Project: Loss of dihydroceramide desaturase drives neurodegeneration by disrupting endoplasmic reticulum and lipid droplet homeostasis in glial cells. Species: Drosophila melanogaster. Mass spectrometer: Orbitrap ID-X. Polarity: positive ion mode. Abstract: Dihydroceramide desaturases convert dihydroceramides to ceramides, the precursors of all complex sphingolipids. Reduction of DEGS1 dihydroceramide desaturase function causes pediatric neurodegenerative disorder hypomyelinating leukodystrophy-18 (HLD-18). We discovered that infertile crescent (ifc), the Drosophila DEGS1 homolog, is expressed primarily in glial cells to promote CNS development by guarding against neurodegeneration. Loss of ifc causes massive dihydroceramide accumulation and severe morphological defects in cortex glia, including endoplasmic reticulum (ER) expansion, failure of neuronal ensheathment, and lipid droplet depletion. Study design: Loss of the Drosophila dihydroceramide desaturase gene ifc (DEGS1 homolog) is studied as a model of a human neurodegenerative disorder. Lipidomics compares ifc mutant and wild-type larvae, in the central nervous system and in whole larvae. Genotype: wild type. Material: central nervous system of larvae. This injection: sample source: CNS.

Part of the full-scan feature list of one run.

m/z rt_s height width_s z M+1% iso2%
788.599 973 7.4e4 5 - - -
648.556 973 7.0e4 6 1 36 -
962.465 973 1.7e5 9 - - -
597.449 974 1.4e5 8 1 43 11
576.466 974 3.5e5 2 1 34 -
492.454 974 3.3e5 53 - - -
618.512 974 2.2e5 2 1 33 -
632.528 974 1.5e5 2 - - -
756.553 974 1.4e5 2 - - -
448.291 974 1.0e5 166 - - -
730.538 974 9.8e4 2 - - -
622.531 974 7.0e4 6 - - -
714.507 974 6.6e4 2 - - -
589.461 974 5.9e4 3 - - -
575.445 974 5.2e4 2 - - -
1000.414 974 4.7e4 9 - - -
871.479 975 1.8e5 10 1 47 -
984.447 975 1.3e5 10 1 61 21
1006.429 975 6.3e4 10 1 54 -
512.504 977 5.2e4 19 - - -
794.554 977 8.4e4 6 1 44 -
520.485 978 7.0e4 39 - - -
548.517 978 3.5e5 45 1 33 -
814.559 978 7.6e4 6 - - -
669.533 979 7.5e4 6 1 49 -
709.525 979 2.7e5 6 1 42 12
327.895 979 6.3e4 10 3 32 -
780.635 980 1.2e5 6 1 54 15
731.507 980 1.2e5 6 1 41 17
726.543 980 1.0e5 6 - - -
396.899 980 7.0e4 11 - - -
418.881 980 9.5e4 10 - - -
440.863 981 7.6e4 10 - - -
619.439 981 5.1e4 4 3 74 -
242.917 981 1.4e5 12 - - -
726.504 982 1.2e5 6 - - -
560.903 982 5.4e4 6 2 83 -
264.899 982 5.3e4 10 - - -
220.935 983 1.8e5 13 - - -
1120.797 983 6.6e4 7 - - -
